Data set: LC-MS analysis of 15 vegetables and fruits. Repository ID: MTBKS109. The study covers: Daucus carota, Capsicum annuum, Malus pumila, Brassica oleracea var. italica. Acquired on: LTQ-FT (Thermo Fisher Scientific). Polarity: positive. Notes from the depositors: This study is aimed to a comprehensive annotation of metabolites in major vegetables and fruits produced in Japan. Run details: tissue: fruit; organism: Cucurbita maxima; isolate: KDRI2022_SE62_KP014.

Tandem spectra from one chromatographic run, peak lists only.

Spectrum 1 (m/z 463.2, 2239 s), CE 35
mass/charge|norm. int.
203.0|4.4
214.9|3.1
245.1|3.4
275.1|46.1
276.2|3.3
317.1|5.2
331.2|89.6
332.3|5.0
335.2|100.0
336.1|11.7
445.1|11.0

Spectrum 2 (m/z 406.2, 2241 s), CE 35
mass/charge|norm. int.
259.1|100.0
277.0|8.8
313.0|2.3
388.1|14.9

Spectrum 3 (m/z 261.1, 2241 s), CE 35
mass/charge|norm. int.
144.9|18.7
188.0|52.8
200.1|3.4
217.0|100.0
243.1|2.2

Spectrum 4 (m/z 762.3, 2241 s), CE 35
mass/charge|norm. int.
229.0|2.9
367.4|5.9
368.3|14.6
439.3|3.2
496.1|53.3
497.2|100.0
610.9|2.9
616.5|9.4
643.3|3.3
648.3|2.2
665.6|4.3
677.8|2.2
701.3|2.5
703.1|2.0
745.4|2.9

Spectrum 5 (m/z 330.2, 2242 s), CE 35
mass/charge|norm. int.
132.9|100.0
188.1|2.3
192.9|2.2
198.0|2.2
202.1|3.8
213.3|3.3
240.0|13.3
255.1|3.2
274.2|2.3
281.3|2.8
284.4|3.4
287.2|2.0
289.1|3.6
293.4|2.4
301.4|3.0
302.1|2.9
310.6|7.7
312.0|30.5
313.3|2.8

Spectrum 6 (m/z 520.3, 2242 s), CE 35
mass/charge|norm. int.
328.0|17.4
457.2|3.3
475.1|100.0
502.1|4.0

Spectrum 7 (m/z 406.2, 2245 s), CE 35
mass/charge|norm. int.
259.1|100.0
277.0|7.5
285.0|2.7
313.0|2.5
388.1|16.2

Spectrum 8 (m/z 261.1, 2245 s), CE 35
mass/charge|norm. int.
145.0|17.6
188.0|47.2
200.0|2.8
216.9|100.0

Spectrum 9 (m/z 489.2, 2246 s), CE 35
mass/charge|norm. int.
195.1|9.5
246.3|8.1
261.1|18.0
266.0|9.1
277.1|12.6
304.2|12.8
305.1|24.3
307.2|12.2
308.4|12.6
327.3|43.8
343.1|13.9
346.4|31.1
357.2|26.6
359.2|51.6
360.0|22.8
368.4|71.5
385.3|12.6
393.3|9.5
413.3|10.4
430.8|9.9
445.1|9.4
453.0|40.8
457.8|11.7
459.2|18.8
463.9|30.6
471.0|100.0
472.3|13.9
480.0|13.5

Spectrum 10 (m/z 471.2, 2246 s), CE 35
mass/charge|norm. int.
149.0|6.2
158.9|3.8
160.9|14.1
165.1|11.8
179.1|16.6
187.1|4.1
204.8|6.4
223.0|100.0
247.1|5.8
260.9|3.8
289.3|8.6
300.9|5.5
309.1|12.1
321.3|12.2
335.3|6.5
339.2|25.1
341.1|17.1
351.4|4.3
372.5|8.4
382.3|5.0
412.9|3.8
417.2|10.9
427.5|11.9
435.1|21.4
451.1|3.9
453.1|27.3
454.3|6.8
463.3|6.8

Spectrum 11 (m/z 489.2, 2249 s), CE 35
mass/charge|norm. int.
223.1|8.4
242.3|9.3
243.3|24.5
275.3|16.4
285.3|17.8
300.9|13.7
327.3|76.3
334.5|10.1
347.9|29.1
357.3|9.2
358.5|11.3
359.9|9.2
368.1|14.3
398.3|28.6
407.9|9.2
413.1|8.0
427.4|14.8
429.4|10.9
430.2|12.2
447.7|11.9
453.1|25.6
459.2|14.2
460.4|14.7
467.2|28.1
470.5|24.3
471.1|100.0
471.9|14.8
480.1|30.1

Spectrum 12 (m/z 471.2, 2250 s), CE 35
mass/charge|norm. int.
136.9|2.1
149.0|8.8
161.0|16.3
169.0|4.3
186.9|5.3
199.2|2.5
204.9|11.9
223.0|100.0
289.1|4.8
291.1|5.1
296.9|5.1
309.2|17.2
310.1|3.6
333.2|3.2
335.3|3.7
339.2|7.3
340.2|2.8
347.1|2.7
357.0|3.4
411.4|3.4
426.2|4.1
434.9|12.3
436.2|9.5
443.3|6.1
453.1|22.4
454.1|2.8

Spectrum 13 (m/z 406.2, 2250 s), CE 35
mass/charge|norm. int.
259.1|100.0
277.0|8.7
285.0|3.1
308.0|2.1
313.0|2.3
388.2|17.4
389.2|2.0

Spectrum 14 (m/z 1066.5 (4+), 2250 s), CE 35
mass/charge|norm. int.
830.8|11.5
875.0|10.1
911.6|10.2
915.6|16.5
948.7|25.9
988.7|15.9
989.4|18.1
992.3|19.9
996.4|17.1
1021.8|17.7
1025.4|100.0
1029.5|70.6
1032.9|54.3
1098.8|14.6
1166.5|41.5
1263.8|17.3
1269.0|21.7
1274.2|33.8
1275.1|11.3
1292.3|10.9
1318.5|34.2
1328.4|11.5
1337.3|11.2
1367.1|13.9
1372.4|59.9
1511.5|11.6
1639.4|11.2
1647.4|10.0

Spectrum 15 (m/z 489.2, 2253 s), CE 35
mass/charge|norm. int.
147.1|5.6
148.1|13.8
201.2|17.5
205.0|28.8
229.3|6.5
235.3|8.0
238.9|7.0
248.5|13.1
261.1|20.5
288.0|13.5
327.2|30.3
339.9|10.5
342.2|6.2
348.2|22.5
357.2|100.0
358.1|27.6
374.2|51.0
391.1|7.3
406.9|22.1
426.2|6.7
453.3|6.6
457.1|11.6
458.1|8.7
459.4|23.1
470.8|54.1
471.5|34.4
472.9|45.4
479.0|44.2

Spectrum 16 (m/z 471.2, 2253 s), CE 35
mass/charge|norm. int.
149.0|10.5
165.1|7.4
187.1|10.4
199.0|2.5
204.8|10.7
223.0|100.0
251.0|3.7
275.0|3.8
285.6|2.6
287.1|3.5
307.1|4.1
309.2|6.7
327.2|2.6
341.3|9.6
372.2|2.2
382.7|5.3
391.9|7.7
407.9|3.8
413.2|8.4
421.3|3.0
434.9|5.7
440.6|4.1
441.5|2.4
444.0|2.6
453.2|19.3
454.3|6.0
457.1|4.8
461.8|4.2

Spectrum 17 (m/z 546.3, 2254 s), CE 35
mass/charge|norm. int.
241.2|9.6
259.0|9.9
287.0|2.1
303.0|47.8
320.8|5.5
331.1|22.4
348.9|100.0
366.3|23.7
367.0|56.3
384.1|4.8
385.2|5.3
407.7|4.1
457.2|3.0
496.1|2.1
527.2|3.3
528.1|7.2
529.2|9.3

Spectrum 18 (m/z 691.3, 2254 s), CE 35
mass/charge|norm. int.
347.2|4.7
349.3|7.0
365.2|12.0
383.2|19.3
475.3|4.5
476.0|4.3
487.1|4.1
493.2|2.3
507.2|3.4
509.0|3.2
511.5|2.3
521.3|5.5
527.0|4.3
545.2|100.0
563.3|3.1
600.3|2.4
607.4|3.5
625.4|8.7
644.2|5.0
655.2|4.4
656.1|2.3
661.5|5.2
665.9|3.1
673.0|12.9

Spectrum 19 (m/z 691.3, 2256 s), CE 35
mass/charge|norm. int.
311.3|4.7
319.0|3.5
346.9|3.5
365.2|10.4
383.2|26.5
471.1|2.5
487.2|5.1
499.4|2.3
526.9|3.9
545.1|100.0
637.5|3.3
641.3|3.3
652.8|2.1
655.1|8.3
655.8|2.2
672.7|11.5
673.3|10.9
678.7|6.9

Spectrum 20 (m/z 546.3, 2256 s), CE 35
mass/charge|norm. int.
222.0|2.1
241.2|6.3
259.0|12.5
285.1|3.5
287.3|5.8
302.5|2.3
303.2|33.3
321.0|6.9
331.1|36.7
348.1|13.4
349.0|100.0
366.1|15.3
366.9|68.1
370.3|2.1
383.6|4.9
384.4|3.1
385.2|2.8
528.2|9.6
529.2|8.3

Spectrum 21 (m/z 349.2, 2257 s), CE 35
mass/charge|norm. int.
185.0|3.0
202.1|2.9
285.0|2.9
303.1|6.5
313.0|2.2
331.0|100.0

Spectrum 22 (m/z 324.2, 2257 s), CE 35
mass/charge|norm. int.
212.1|2.8
268.1|100.0

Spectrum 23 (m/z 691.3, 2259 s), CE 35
mass/charge|norm. int.
329.2|3.3
347.1|5.8
365.0|9.2
383.1|22.9
440.5|2.1
527.1|8.6
545.1|100.0
631.1|2.6
646.3|2.2
654.7|3.4
672.4|2.5
673.2|3.1
674.2|2.3

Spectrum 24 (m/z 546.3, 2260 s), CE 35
mass/charge|norm. int.
241.3|11.1
258.1|2.2
259.0|15.9
269.1|2.9
287.2|2.3
302.5|11.5
303.1|37.6
313.1|3.2
321.1|8.3
331.0|41.8
331.6|2.8
347.1|2.1
348.3|19.1
349.0|100.0
365.0|2.2
366.3|40.3
367.0|63.8
384.0|15.0
385.2|6.7
457.2|2.0
496.2|3.1
505.8|2.5
509.9|3.3
511.3|2.8
528.0|16.2
529.2|24.2

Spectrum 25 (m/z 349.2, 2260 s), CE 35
mass/charge|norm. int.
184.9|11.2
202.1|3.4
285.0|4.5
303.1|10.4
313.3|2.4
331.1|100.0

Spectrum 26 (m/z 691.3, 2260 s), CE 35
mass/charge|norm. int.
207.9|3.0
310.4|4.8
318.1|5.9
338.4|2.5
347.1|3.3
348.1|4.3
364.8|2.4
384.1|21.2
399.3|5.0
424.2|2.1
427.9|8.5
486.0|3.6
528.2|15.4
545.1|27.0
546.0|100.0
603.1|3.3
606.5|9.1
637.6|13.1
649.7|2.5
656.2|8.1
672.0|3.7
673.5|5.5
674.4|53.8

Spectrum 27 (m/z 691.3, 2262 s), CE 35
mass/charge|norm. int.
221.0|5.0
244.2|2.4
302.2|2.5
356.3|4.0
365.4|4.2
366.1|11.1
380.1|7.8
383.2|5.4
384.1|4.7
440.5|4.2
475.9|6.7
494.1|2.4
512.2|12.7
526.9|7.5
527.9|5.4
530.3|2.7
545.5|18.6
546.2|100.0
582.0|4.9
622.4|3.2
638.2|2.1
656.2|3.4
672.7|5.5
673.4|14.4
674.2|14.6

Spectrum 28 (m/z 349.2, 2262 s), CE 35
mass/charge|norm. int.
185.0|29.0
187.0|2.7
202.0|3.0
285.1|6.4
303.1|19.2
313.2|6.3
331.0|100.0

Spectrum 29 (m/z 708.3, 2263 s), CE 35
mass/charge|norm. int.
288.1|22.3
290.2|31.1
343.1|20.0
379.1|26.6
392.1|7.7
428.2|11.5
430.3|11.5
466.3|30.3
504.0|9.1
545.8|35.0
556.9|9.1
565.8|53.6
586.9|11.4
587.5|12.9
589.3|42.5
590.4|9.9
619.1|10.7
641.2|23.6
646.9|36.5
663.1|15.2
672.4|31.1
674.0|10.8
675.7|100.0
686.6|18.0
690.4|99.3
691.3|43.3
694.7|86.4
699.0|26.6

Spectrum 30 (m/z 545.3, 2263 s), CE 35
mass/charge|norm. int.
165.1|6.9
319.3|5.8
323.6|3.6
328.7|8.7
347.1|71.0
353.2|4.5
362.6|3.9
365.1|68.4
380.4|4.5
381.0|10.9
383.2|100.0
389.5|11.7
390.3|5.7
411.1|4.2
413.1|11.2
441.0|3.6
454.8|6.2
457.0|6.4
465.7|15.2
482.0|6.4
499.1|8.8
501.8|9.0
509.0|10.7
514.9|6.6
516.4|9.2
527.0|79.8
527.9|13.2
536.5|8.2

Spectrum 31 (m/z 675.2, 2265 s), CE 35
mass/charge|norm. int.
349.1|100.0
544.9|2.9
628.8|2.7

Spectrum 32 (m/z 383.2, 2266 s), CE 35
mass/charge|norm. int.
311.0|2.6
319.1|3.0
329.1|14.0
347.0|38.2
365.0|100.0
373.6|2.1

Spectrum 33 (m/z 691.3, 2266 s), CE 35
mass/charge|norm. int.
256.4|12.4
346.9|11.1
348.1|13.4
365.1|25.8
366.2|63.0
383.3|8.7
384.1|21.5
401.3|14.1
439.0|26.3
494.4|7.7
528.0|53.2
528.7|51.3
530.3|13.6
531.3|18.2
541.1|7.2
545.3|87.4
546.1|100.0
568.3|34.4
595.0|19.7
604.0|32.5
616.5|17.8
620.3|25.3
622.0|24.9
648.6|21.5
655.6|23.5
674.0|30.1
676.6|22.5
680.7|42.4

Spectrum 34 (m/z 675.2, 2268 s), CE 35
mass/charge|norm. int.
349.2|100.0
585.1|2.2
614.8|2.0
628.8|3.2

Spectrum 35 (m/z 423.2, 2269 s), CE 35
mass/charge|norm. int.
293.1|100.0
377.1|3.1
405.2|26.2
413.9|2.2

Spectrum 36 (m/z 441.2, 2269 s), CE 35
mass/charge|norm. int.
129.2|22.6
146.8|83.4
161.0|17.3
175.1|15.8
189.0|6.6
227.2|14.5
258.9|16.7
276.9|9.9
279.1|71.7
309.1|44.1
315.6|25.7
320.0|28.9
341.3|28.4
347.3|7.3
351.0|40.8
358.2|6.7
368.0|29.2
375.1|38.8
378.9|13.9
381.2|15.2
386.1|15.2
390.5|31.8
397.3|23.9
409.8|25.9
423.1|91.9
424.3|8.3
431.9|100.0
433.3|12.5

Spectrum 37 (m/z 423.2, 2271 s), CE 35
mass/charge|norm. int.
293.1|100.0
405.2|21.7

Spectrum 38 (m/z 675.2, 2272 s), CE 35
mass/charge|norm. int.
349.1|100.0
635.5|2.1

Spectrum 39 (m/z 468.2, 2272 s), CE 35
mass/charge|norm. int.
160.0|9.5
199.2|15.6
241.1|7.9
259.0|18.3
265.7|21.8
267.1|8.1
279.3|12.4
290.2|20.0
293.2|20.9
307.0|24.6
327.3|25.7
328.9|27.5
336.3|28.5
371.0|9.5
378.0|13.0
384.5|10.4
392.8|8.3
398.8|17.9
404.2|23.8
405.0|43.6
408.3|7.0
423.0|100.0
438.2|10.5
439.2|22.7
448.0|33.6
450.1|97.9
451.0|9.5
452.9|20.6

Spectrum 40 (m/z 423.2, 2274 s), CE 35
mass/charge|norm. int.
293.1|100.0
377.1|2.9
405.2|23.0

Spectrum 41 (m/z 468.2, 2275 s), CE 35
mass/charge|norm. int.
173.1|7.7
201.1|4.9
225.0|4.9
239.3|6.4
258.9|10.9
265.9|4.6
277.1|8.7
283.4|8.4
292.9|35.9
299.0|4.5
307.0|6.4
328.9|18.1
334.1|8.6
347.3|7.5
353.0|11.7
358.0|6.8
365.1|6.2
371.3|8.7
379.5|8.7
387.1|13.5
422.2|88.9
423.2|100.0
427.1|7.2
431.8|10.2
438.2|46.4
439.4|6.4
450.1|39.0
452.1|6.4

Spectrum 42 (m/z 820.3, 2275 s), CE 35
mass/charge|norm. int.
367.3|35.0
496.2|100.0

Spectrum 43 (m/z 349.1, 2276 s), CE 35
mass/charge|norm. int.
184.9|100.0
187.0|10.4
201.9|6.6
220.1|2.5
285.1|2.4
303.1|7.1
313.1|4.1
331.0|25.7

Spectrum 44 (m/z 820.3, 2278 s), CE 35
mass/charge|norm. int.
367.2|31.9
421.1|3.8
496.2|100.0

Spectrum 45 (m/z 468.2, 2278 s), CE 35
mass/charge|norm. int.
148.0|19.2
175.2|9.8
196.9|13.4
204.2|7.0
209.2|19.6
225.2|21.7
243.1|45.3
256.1|13.9
259.2|10.6
285.0|25.0
290.2|16.1
293.1|52.1
299.2|8.2
308.8|13.1
329.1|56.4
335.1|9.8
347.0|50.9
365.9|16.8
369.2|13.6
376.2|12.3
377.5|30.3
423.1|57.8
427.5|9.2
432.0|13.6
438.1|72.1
439.1|100.0
447.9|22.7
450.4|69.8

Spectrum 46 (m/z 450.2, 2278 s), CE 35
mass/charge|norm. int.
133.3|20.6
154.8|22.9
236.9|61.0
242.9|72.1
257.0|49.0
264.8|24.2
274.6|29.3
283.2|42.6
293.1|67.9
304.4|20.6
317.9|27.5
333.1|43.1
351.1|69.0
362.4|23.5
369.3|61.0
375.5|22.9
378.5|34.0
379.1|100.0
380.3|19.2
384.4|22.8
388.0|22.3
396.3|39.7
402.4|21.0
405.2|41.0
408.0|24.2
414.7|36.8
427.3|25.6
432.1|41.7

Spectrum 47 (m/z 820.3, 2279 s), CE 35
mass/charge|norm. int.
350.1|2.2
367.2|17.6
368.3|14.7
421.1|2.7
496.1|66.1
497.2|100.0
653.2|2.6

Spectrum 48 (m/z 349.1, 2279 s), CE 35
mass/charge|norm. int.
184.9|100.0
186.9|9.8
202.0|5.8
220.0|2.5
303.2|4.8
313.0|2.3
331.1|23.0

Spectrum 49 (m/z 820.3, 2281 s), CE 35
mass/charge|norm. int.
264.0|2.1
367.3|32.1
421.3|2.3
496.1|100.0

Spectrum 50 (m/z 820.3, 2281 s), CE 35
mass/charge|norm. int.
367.2|24.9
368.2|18.0
421.1|3.2
422.3|3.3
496.2|68.9
497.2|100.0
807.3|3.5

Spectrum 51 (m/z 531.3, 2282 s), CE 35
mass/charge|norm. int.
161.9|19.3
179.8|36.1
190.2|20.9
204.8|18.4
222.7|20.7
223.5|22.0
247.1|22.6
299.2|21.0
308.4|23.8
314.8|21.2
332.8|35.1
351.2|62.0
366.8|33.6
369.4|100.0
371.3|36.2
383.2|31.6
393.8|21.1
398.3|19.9
400.3|21.5
402.3|23.7
425.2|20.4
429.2|18.7
450.8|27.9
467.3|20.3
483.1|24.5
495.0|27.7
513.2|50.8
514.3|26.2
